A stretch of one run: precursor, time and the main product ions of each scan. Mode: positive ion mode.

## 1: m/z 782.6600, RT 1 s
577.6904=4, 599.4043=36, 600.5416=2, 721.5848=2, 722.7219=28, 723.4779=100, 724.4722=5

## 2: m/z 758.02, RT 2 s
441.3973=1, 478.4537=1, 551.5571=4, 552.5546=2, 573.4514=18, 574.4924=8, 575.6053=2, 697.4521=100, 698.4742=40, 699.5303=9

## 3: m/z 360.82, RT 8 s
109.0854=20, 170.0333=6, 175.1479=24, 186.0595=50, 191.1436=33, 192.1453=55, 199.1943=17, 203.8238=36, 206.9564=6, 214.0945=100, 226.1305=18, 230.0764=81, 241.8987=47, 244.0787=16, 246.1458=15, 248.2670=23, 257.3198=22, 284.9505=44, 286.2302=23, 301.3177=70, 302.1647=62, 313.1786=9, 314.3184=5, 323.1974=40, 323.9199=18, 325.2556=28, 330.3329=10

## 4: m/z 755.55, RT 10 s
549.4893=3, 571.4532=24, 572.4365=11, 573.4772=1, 695.4291=100, 696.4349=32, 697.5170=4

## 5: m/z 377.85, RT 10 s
186.1507=90, 191.1813=54, 202.9259=12, 205.0981=11, 207.0393=67, 207.9192=27, 218.0194=23, 228.0858=18, 229.9424=80, 242.1109=21, 246.1229=20, 248.9040=40, 261.9505=28, 265.0464=26, 280.2982=14, 287.1177=30, 288.1552=57, 289.0012=22, 301.2979=12, 302.8279=11, 303.8325=36, 318.0569=22, 319.7031=19, 332.9661=18, 333.9295=17, 339.0625=100, 345.2295=17, 358.7616=24

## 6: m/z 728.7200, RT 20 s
500.3983=1, 523.4659=6, 524.6696=2, 544.5450=2, 545.4794=23, 546.5225=7, 667.3559=1, 668.5671=22, 669.4235=100, 670.3990=30, 684.3715=2

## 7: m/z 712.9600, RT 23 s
349.1827=18, 375.3477=22, 474.8427=16, 508.7157=22, 523.8197=25, 529.5186=40, 550.3035=21, 556.2590=35, 566.5094=26, 572.9684=20, 579.0048=21, 581.7140=17, 584.6812=44, 587.4125=19, 596.2303=18, 600.6086=27, 622.0408=48, 623.3835=28, 625.9022=19, 638.5110=18, 639.9592=29, 652.5948=37, 653.4032=100, 654.3923=75, 668.5255=19, 669.4510=100, 694.3380=47, 696.6849=22

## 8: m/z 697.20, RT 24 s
322.0303=19, 415.5083=30, 450.8519=19, 468.0080=25, 515.0906=29, 546.3286=15, 549.1271=15, 550.5616=27, 556.3378=22, 562.1680=21, 564.0674=23, 565.0707=25, 568.6344=16, 569.9785=21, 571.4059=57, 572.7734=92, 573.4287=100, 583.7538=18, 614.3151=16, 622.2285=19, 624.1572=32, 636.4523=15, 639.3699=72, 653.5122=22, 657.9675=18, 664.1846=15, 667.5720=33, 684.1947=16

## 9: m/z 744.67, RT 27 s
488.1322=1, 560.0605=1, 560.6961=2, 561.4022=4, 683.4091=3, 684.6329=46, 685.4424=100, 686.3994=20, 687.2559=1, 708.2859=1

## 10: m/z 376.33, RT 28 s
151.0966=20, 186.1120=11, 194.1675=13, 201.9614=12, 204.0849=9, 207.1971=60, 210.2476=13, 215.8670=18, 229.9760=100, 241.9936=41, 244.1874=82, 246.0427=25, 246.8929=13, 260.0675=16, 262.9016=33, 264.1390=41, 265.3225=10, 275.3394=12, 278.8628=13, 287.2968=11, 300.6927=9, 302.1235=13, 315.3264=23, 316.7287=36, 317.8259=20, 339.2448=58, 339.9842=19, 357.2624=11

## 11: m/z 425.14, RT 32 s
222.1998=4, 223.1956=2, 226.0862=2, 237.0986=100, 238.1816=6, 263.0951=2, 265.1251=28, 266.1262=51, 267.2366=5, 282.0531=19, 283.1377=1, 289.2068=1, 292.9401=1, 294.2125=4, 296.1925=3, 308.3730=3, 310.1285=18, 311.0027=1, 334.9387=1, 348.9008=2, 351.2634=3, 365.0225=2, 366.7592=2, 378.3724=11, 381.2640=4, 388.3731=2, 406.0835=2, 407.1218=2

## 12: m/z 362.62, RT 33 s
167.8963=31, 186.0966=69, 191.1963=16, 192.0335=57, 193.2196=18, 210.1173=12, 214.0725=16, 216.0951=63, 225.9556=26, 229.9042=43, 232.0877=23, 243.9887=21, 249.0777=27, 250.2339=33, 251.1675=21, 269.1788=11, 272.1483=26, 286.2327=34, 288.0188=65, 302.1851=43, 303.3294=22, 304.1047=78, 317.1566=29, 318.0402=23, 319.1289=12, 326.0234=24, 332.3867=100, 344.3347=27

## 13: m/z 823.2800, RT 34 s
568.2138=2, 637.7114=2, 638.3712=4, 639.4077=7, 640.3093=3, 735.5634=3, 739.5698=2, 761.5909=10, 762.4540=77, 763.4264=100, 764.4259=38, 778.4015=1

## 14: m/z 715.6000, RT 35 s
376.4308=11, 401.4403=4, 429.0999=5, 459.1206=6, 527.0338=4, 531.4089=6, 533.2902=5, 543.7085=4, 552.7184=7, 568.6364=4, 573.7134=4, 582.9534=7, 583.7892=6, 584.4946=5, 586.5220=6, 587.5805=10, 603.0687=4, 625.7683=5, 640.8032=11, 655.3212=100, 656.3268=23, 657.2131=87, 658.0154=4, 658.7809=4, 670.3842=19, 671.3410=5, 677.8212=10, 697.5508=8

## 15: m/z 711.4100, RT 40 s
374.0364=36, 435.2542=31, 544.6354=57, 561.8104=30, 564.5914=66, 571.4507=30, 576.0289=46, 578.4290=45, 580.0365=29, 581.8959=42, 583.2699=33, 585.3298=85, 586.7911=42, 597.7911=72, 619.5101=39, 631.8726=46, 635.8668=82, 637.2590=42, 638.3230=51, 652.8423=97, 653.5190=80, 654.4161=45, 666.0363=60, 669.6826=60, 671.9535=50, 686.2890=40, 693.1720=62, 697.3484=100

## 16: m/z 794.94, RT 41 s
408.3449=2, 465.3134=3, 509.3285=5, 538.2426=2, 611.0245=4, 611.6278=6, 612.4752=5, 621.6383=2, 622.4675=3, 651.6072=2, 652.5270=4, 665.5759=2, 707.4020=2, 711.4708=3, 733.3868=2, 734.6110=24, 735.4244=100, 736.4398=39, 750.4928=12, 751.5173=13, 752.6588=4, 754.6876=4, 756.4546=4, 757.5481=3, 780.7205=2, 781.8318=3, 782.6390=12, 783.6996=3

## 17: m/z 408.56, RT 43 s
194.0953=2, 221.1705=34, 222.2502=13, 223.1730=2, 235.9755=4, 246.1822=3, 248.0919=12, 249.1438=31, 250.1891=100, 262.1365=4, 266.1618=81, 267.1500=2, 276.0121=2, 278.1684=13, 280.2260=3, 292.2454=4, 294.1382=14, 296.0894=7, 318.1244=2, 319.2114=2, 334.6624=8, 349.2510=2, 362.2611=54, 364.0389=5, 377.4391=3, 389.4545=2, 390.4552=6, 391.0890=4

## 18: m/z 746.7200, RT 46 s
386.3775=6, 387.4315=2, 461.3123=1, 463.3492=12, 481.2677=4, 519.7075=2, 541.4300=2, 545.1521=2, 560.0549=2, 562.3099=5, 583.6554=2, 591.4893=1, 605.5667=9, 606.6510=4, 618.8114=1, 621.5537=2, 622.6881=4, 623.6423=4, 647.4342=1, 671.6569=2, 685.6068=19, 686.3785=91, 687.3596=42, 688.4459=6, 703.4111=100, 704.5544=30, 713.7170=1, 729.3162=2

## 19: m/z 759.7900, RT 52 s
390.3009=1, 443.2419=1, 478.2994=1, 501.2667=1, 551.8499=1, 552.6918=1, 553.6008=3, 573.2608=1, 574.5798=6, 575.5045=12, 576.4023=2, 619.6472=1, 698.5889=23, 699.4603=100, 700.4473=24, 701.5686=3, 715.6676=1, 717.5466=3, 722.8170=1, 728.1984=1

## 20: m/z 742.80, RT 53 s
537.7686=2, 558.4513=2, 559.4259=6, 560.3663=2, 587.8431=1, 600.4569=3, 613.9506=2, 667.7311=2, 682.3546=65, 683.4094=100, 684.4595=25, 697.7549=3, 698.3618=10, 699.4439=3, 728.6881=2

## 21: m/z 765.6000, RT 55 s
408.0487=5, 427.8434=3, 441.3585=8, 481.4190=4, 559.2058=3, 561.5303=10, 582.6749=4, 583.5792=10, 614.7067=3, 615.9833=4, 622.8987=5, 623.6431=22, 624.5557=5, 625.6164=16, 630.6846=4, 632.6486=6, 637.8090=4, 641.4998=6, 681.3775=19, 682.4994=4, 683.4464=6, 705.3326=30, 707.3031=100, 708.0323=4, 721.3986=75, 722.3435=20, 723.4526=43, 734.7529=5

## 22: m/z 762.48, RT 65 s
402.2368=9, 403.1892=3, 415.3432=4, 441.4327=6, 463.4721=3, 479.0771=5, 480.4481=3, 506.3367=4, 507.3862=2, 586.4655=6, 603.5356=5, 617.6539=3, 621.4076=56, 637.5214=3, 638.6486=4, 639.6866=3, 650.9357=4, 657.2513=3, 663.4293=4, 671.8741=4, 701.5714=4, 702.6508=8, 703.5425=7, 718.7662=24, 719.5588=100, 720.4980=10, 741.0325=3, 744.5338=6

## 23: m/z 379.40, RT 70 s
179.9987=28, 191.9249=58, 206.9340=49, 208.0434=55, 210.2212=67, 226.0895=89, 230.1797=59, 232.0585=51, 246.0897=44, 247.0076=41, 248.1228=37, 258.8983=22, 261.9233=44, 264.2012=46, 265.8390=57, 266.8406=61, 290.3117=23, 301.2285=100, 303.9599=99, 306.1434=47, 320.0554=23, 321.3434=62, 334.8804=35, 340.9605=36, 343.7452=59, 348.3059=24, 361.2890=23, 362.2596=26

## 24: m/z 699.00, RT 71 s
360.2952=100, 361.2937=32, 482.3068=5, 494.0349=5, 507.5581=7, 540.8685=6, 549.2618=6, 551.5061=5, 563.9690=7, 566.6298=6, 570.0271=7, 570.9854=6, 573.5029=29, 581.8406=8, 583.3814=5, 611.4921=7, 623.7330=10, 625.1896=6, 625.9003=6, 637.7412=7, 638.5798=20, 639.3811=45, 640.3945=15, 653.8804=7, 654.7377=13, 655.5504=22, 661.0562=7, 679.4753=7

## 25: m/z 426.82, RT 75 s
236.7325=35, 239.2462=100, 242.2481=37, 247.2386=19, 255.0428=27, 264.2414=28, 265.1459=32, 266.2077=27, 267.1689=48, 268.1471=80, 269.2734=24, 283.2732=24, 294.9044=29, 301.0624=29, 311.0479=29, 312.2491=48, 314.0063=26, 351.9365=29, 354.1225=20, 365.2349=30, 367.2791=50, 380.2111=33, 381.7436=19, 382.9320=55, 390.2093=30, 391.2882=21, 395.3193=20, 408.0707=27

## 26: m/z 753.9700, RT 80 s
549.6257=5, 569.5274=4, 571.4985=39, 693.3500=15, 694.6471=14, 695.4324=100

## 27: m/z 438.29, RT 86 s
194.1683=32, 226.0741=35, 251.1762=42, 280.2773=54, 296.2417=53, 304.0228=47, 309.2053=30, 323.0270=44, 324.8442=66, 325.9599=50, 347.2047=36, 361.4450=46, 362.3396=33, 363.0076=95, 363.9421=66, 365.0311=55, 377.0552=90, 378.1091=82, 379.0239=100, 380.0060=49, 390.0781=31, 393.0468=31, 399.0297=43, 400.0093=73, 401.7285=74, 406.3625=54, 407.2805=58, 419.2539=33

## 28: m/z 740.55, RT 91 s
441.4692=2, 535.3533=2, 537.7158=2, 556.6205=3, 557.5529=10, 569.3187=3, 577.5002=5, 598.6013=5, 599.4828=30, 608.8959=2, 611.6628=4, 616.2610=3, 617.5898=3, 618.4823=2, 628.0850=2, 638.7682=2, 664.1140=2, 667.3946=2, 680.4292=21, 681.4548=100, 682.5297=8, 696.4229=12, 697.4477=73, 698.2189=4, 698.8474=3, 709.0018=3, 710.5867=3, 723.2078=3

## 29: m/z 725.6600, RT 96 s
385.8182=1, 387.2440=2, 441.4176=1, 455.0198=1, 521.2553=1, 538.4077=1, 542.7170=9, 543.5787=18, 562.0126=1, 563.5591=2, 567.6006=1, 575.4424=2, 577.2585=1, 578.1743=1, 594.0009=1, 600.4967=5, 601.6570=2, 606.6954=1, 635.9417=2, 649.9410=1, 652.3248=2, 666.4313=100, 667.4456=67, 680.0854=1, 681.4767=26, 682.3716=7, 683.6467=7, 700.2279=1

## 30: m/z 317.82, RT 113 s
112.8780=2, 137.1161=2, 164.1331=3, 167.0185=2, 170.1107=100, 172.1912=3, 186.0164=54, 187.0429=2, 192.1897=2, 200.2412=3, 201.0657=3, 201.9840=28, 206.2366=7, 207.1568=3, 208.2454=4, 213.1197=3, 220.0588=3, 228.1803=14, 236.2560=4, 239.2720=7, 242.1441=13, 243.8142=4, 258.8072=6, 260.2051=3, 272.7512=10, 274.1056=7, 282.0097=6, 300.2225=5

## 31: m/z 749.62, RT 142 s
387.2435=5, 464.1656=8, 472.3748=6, 505.4852=5, 566.9366=9, 607.6132=11, 608.7742=14, 609.7526=8, 615.9000=7, 616.9895=5, 617.8954=8, 625.4914=17, 626.5580=7, 650.5250=6, 651.6910=13, 670.3490=7, 673.7377=11, 689.3938=82, 690.5778=20, 691.4824=23, 704.7319=36, 705.4637=100, 706.3359=17, 707.6620=22, 711.8914=6, 715.7910=16, 717.8438=8, 731.6486=9

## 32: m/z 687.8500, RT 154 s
447.2590=13, 458.5315=11, 505.1408=18, 515.5464=12, 518.2943=12, 540.0809=15, 552.5155=9, 555.8117=21, 558.6505=15, 569.3960=13, 570.8466=9, 575.1038=11, 597.2675=24, 599.5283=9, 611.8936=9, 612.9144=11, 614.2356=8, 627.5718=27, 628.8346=52, 629.4556=100, 641.5079=11, 642.6242=12, 643.5499=8, 650.3031=14, 651.8395=14, 656.8484=10, 665.4855=10, 670.3640=12

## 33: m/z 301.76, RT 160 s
99.0337=6, 113.0191=8, 154.2023=94, 159.1346=8, 167.0981=28, 169.0832=8, 170.1843=100, 171.1900=7, 186.0829=54, 188.9489=5, 190.1288=15, 191.1118=7, 192.1977=20, 196.8288=6, 220.2182=11, 226.1328=20, 240.1356=11, 241.0512=22, 242.0202=31, 243.1135=58, 244.2546=42, 245.1963=32, 255.2429=8, 257.0195=10, 263.8711=8, 266.1270=36, 282.9934=15, 284.2729=14

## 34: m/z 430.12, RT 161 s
186.1137=31, 193.0138=18, 202.0089=17, 204.1512=28, 222.8126=24, 226.0657=45, 242.0431=70, 244.1041=34, 262.0283=13, 282.2772=33, 296.1927=41, 297.3105=36, 300.1316=13, 311.1671=100, 312.7831=16, 339.2070=16, 354.0898=22, 355.1052=31, 356.2229=21, 369.0571=19, 370.1250=21, 371.0514=74, 372.1470=29, 384.9065=65, 386.1427=16, 393.1055=21, 411.1741=26, 413.7984=15

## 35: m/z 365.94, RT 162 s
180.1555=19, 186.1640=10, 195.9788=8, 197.1384=12, 200.1327=16, 201.9971=100, 204.2263=26, 218.0633=13, 226.1335=22, 245.9888=31, 247.0211=12, 252.9618=11, 262.2317=42, 274.9196=30, 275.7171=8, 276.3306=8, 288.9913=9, 291.1223=13, 303.7764=32, 307.1542=11, 307.8774=12, 320.3534=11, 321.0985=19, 322.1750=7, 329.0923=15, 333.2627=14, 347.1705=15, 349.1562=22

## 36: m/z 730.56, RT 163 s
377.1661=1, 441.2865=2, 473.3098=1, 475.1903=2, 544.4106=2, 545.5020=6, 546.4395=15, 547.4109=4, 560.3249=1, 598.0380=2, 599.0305=2, 600.9438=1, 601.8059=2, 605.4299=2, 633.6769=1, 639.7331=2, 654.1675=1, 655.1266=2, 656.1506=1, 669.3456=10, 670.3897=100, 671.4086=30, 672.2896=3, 685.5224=2, 686.4033=3, 693.6987=3, 696.6383=2, 697.7133=1

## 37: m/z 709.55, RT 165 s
408.1134=30, 471.1392=28, 523.9846=23, 546.2222=89, 551.5311=29, 559.8954=31, 563.1740=32, 571.5969=27, 576.0104=51, 576.8149=53, 577.9567=26, 579.8415=25, 580.8779=40, 582.8030=23, 598.1281=34, 620.0847=32, 632.6505=91, 634.0342=31, 634.7377=100, 649.3867=79, 651.3331=28, 663.7870=98, 664.9758=34, 665.7589=30, 667.4834=23, 671.9399=22, 672.7655=22, 673.9068=37

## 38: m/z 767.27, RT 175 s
376.4634=2, 437.7886=2, 482.7079=2, 561.5096=4, 562.8444=3, 582.9152=3, 583.6838=5, 603.2379=2, 611.1599=2, 625.4769=22, 626.5524=8, 631.7871=3, 637.3234=2, 638.8469=4, 643.5164=3, 677.1140=2, 681.5302=3, 682.6474=10, 683.4338=3, 684.1728=3, 707.4387=100, 708.5825=32, 712.5266=2, 721.6954=2, 723.3513=59, 724.4923=17, 725.5305=5, 735.5491=2

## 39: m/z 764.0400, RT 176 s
402.2945=4, 439.4131=2, 463.4568=2, 479.2733=5, 497.3408=3, 508.3476=2, 524.3810=2, 558.8654=2, 573.9269=2, 579.0891=2, 601.8303=2, 616.2819=2, 621.4216=39, 622.4702=16, 623.5850=14, 629.6125=2, 639.4850=4, 678.7418=2, 679.4764=3, 681.5955=7, 689.5927=2, 703.4846=5, 705.5724=9, 719.4308=100, 720.4551=56, 721.4832=25, 730.5814=2, 746.4043=2

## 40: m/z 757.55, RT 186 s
500.3246=1, 551.4679=4, 552.6249=2, 573.4542=21, 574.5713=7, 697.4044=100, 698.4240=34, 713.4548=1

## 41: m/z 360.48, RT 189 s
118.9383=11, 167.0334=14, 171.9024=8, 191.2090=30, 193.2467=10, 202.0125=18, 207.0064=12, 208.0711=11, 214.1092=100, 226.0359=13, 228.2237=50, 242.1269=21, 244.2199=8, 248.2093=19, 249.2699=14, 255.1049=18, 270.1705=8, 286.0334=14, 300.8988=33, 312.9419=8, 315.1644=32, 316.1528=7, 316.8037=16, 323.8918=8, 327.3827=13, 330.1742=8, 331.1553=14, 353.0040=8

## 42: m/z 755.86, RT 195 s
441.2691=1, 549.4830=3, 551.5289=4, 571.4758=24, 572.5027=10, 573.4586=24, 695.4171=100, 696.5147=38, 697.4435=76

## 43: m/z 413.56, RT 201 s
165.0444=4, 171.1493=9, 189.0360=17, 202.1893=4, 207.0839=11, 210.1955=4, 226.0643=27, 242.0527=21, 243.2157=4, 244.0017=5, 250.1029=5, 264.0724=4, 266.0938=3, 282.2807=3, 283.0954=4, 301.1377=100, 302.1494=29, 323.0493=8, 353.0676=7, 353.9785=4, 354.9662=6, 368.4387=4, 369.2029=7, 370.1047=7, 375.0523=3, 376.1112=8, 377.1867=8, 383.2037=5

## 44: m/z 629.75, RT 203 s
279.3246=22, 343.2710=21, 365.2571=28, 386.7474=46, 389.7542=21, 425.0935=23, 427.0234=28, 443.7842=47, 498.1078=64, 501.2152=39, 504.0836=23, 538.8966=56, 540.1323=64, 543.5597=45, 546.2145=22, 553.0999=52, 553.8325=24, 555.1914=100, 556.1219=22, 556.9518=23, 566.3463=61, 570.5769=31, 584.4248=68, 585.5151=41, 592.8600=90, 593.7855=30, 598.4749=57, 607.3212=21

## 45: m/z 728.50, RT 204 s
374.2601=3, 441.5068=1, 523.5547=6, 524.5271=1, 544.3715=1, 545.4020=26, 546.4667=8, 587.4396=1, 598.9604=1, 615.0494=1, 615.7773=1, 629.5548=1, 654.0328=1, 667.2532=2, 668.6550=26, 669.4185=100, 670.3571=23, 684.2519=2, 685.2891=3

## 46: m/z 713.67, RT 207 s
298.0123=18, 472.1381=28, 510.1996=20, 550.2197=30, 572.4835=18, 578.1709=21, 579.8875=30, 580.8796=19, 582.0146=21, 585.2260=24, 593.0997=20, 596.0441=37, 597.9404=18, 623.9084=22, 625.3944=19, 638.4919=18, 639.8708=32, 653.4675=66, 654.3280=20, 655.5381=100, 657.6171=24, 669.2113=77, 671.3429=19, 675.8065=27, 677.1829=21, 677.9348=42, 691.9795=25, 700.0087=34

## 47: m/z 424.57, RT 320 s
222.0461=4, 223.1690=1, 237.1920=100, 244.0190=1, 264.9605=38, 266.1505=47, 282.1322=18, 294.3184=2, 307.3089=1, 308.1097=1, 310.1417=17, 363.9824=1, 365.0145=2, 378.2297=12, 379.0681=1, 380.2573=1, 390.4194=1, 393.2622=2

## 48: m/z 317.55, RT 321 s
170.1053=100, 180.1218=4, 183.2273=8, 186.0682=59, 191.2269=8, 192.1366=4, 201.9659=8, 203.1902=8, 205.9942=29, 207.1320=20, 214.1934=6, 220.0951=4, 228.1701=58, 232.1598=4, 236.1406=8, 239.2137=31, 240.9688=4, 242.0192=5, 256.3073=22, 258.8804=29, 260.0288=4, 272.1029=10, 272.9652=8, 274.1738=35, 288.1727=4, 299.0783=12, 300.1860=8, 303.3199=4

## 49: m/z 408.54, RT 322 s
202.1189=4, 206.1678=4, 220.2033=18, 221.1598=54, 222.2600=14, 236.2223=5, 248.0716=14, 249.1498=37, 250.1974=100, 264.1176=3, 266.1671=88, 267.3053=20, 278.2709=29, 280.1465=4, 292.1631=11, 294.3133=9, 306.3167=3, 334.3611=5, 346.2712=3, 349.2739=4, 351.3624=5, 362.3245=53, 363.0447=5, 364.1461=7, 365.0175=6, 377.2345=11, 390.3351=9, 391.1982=6

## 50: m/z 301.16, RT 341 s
136.1541=14, 154.1665=100, 155.1454=6, 157.1955=5, 170.0996=36, 171.1087=3, 181.1312=3, 185.9924=6, 188.1597=14, 190.1362=3, 199.0728=4, 208.0957=3, 219.0101=4, 223.2006=2, 226.1551=11, 240.2377=13, 241.0861=3, 242.0522=12, 245.2428=57, 246.1557=3, 257.2721=8, 264.2438=4, 269.1130=3, 270.2360=4, 271.1711=6, 272.2548=9, 282.2975=24, 283.1312=14

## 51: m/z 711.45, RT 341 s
351.3184=30, 373.0272=37, 374.4522=30, 431.2974=40, 524.0649=27, 544.2133=27, 545.3224=26, 552.6912=58, 580.2026=38, 582.2438=100, 583.1187=34, 587.4039=25, 619.6870=44, 633.8689=45, 638.1716=41, 641.3715=29, 652.4309=38, 653.4421=65, 662.4603=41, 665.9836=28, 666.6521=50, 669.3918=51, 672.2036=30, 677.3959=36, 678.3936=34, 680.6716=35, 692.7540=41, 699.7565=42

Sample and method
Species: Mus musculus
Mass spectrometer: LTQ FT
Study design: Mouse embryo tissue sections at embryonic day 12.5 or 15.5 were analysed by nanoDESI mass spectrometry with data-dependent MS/MS. Different embryonic regions (spinal cord, motor pool, limb, abdomen, trunk) and solvents were sampled, covering phospholipids and small metabolites.
Sample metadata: extract: acetonitrile/ethyl acetate/methanol; time: embryonic day 12.5; material: spinal cord tissue section
Project: mouse embryo tissue section nanoDESI data dependent collection
MassIVE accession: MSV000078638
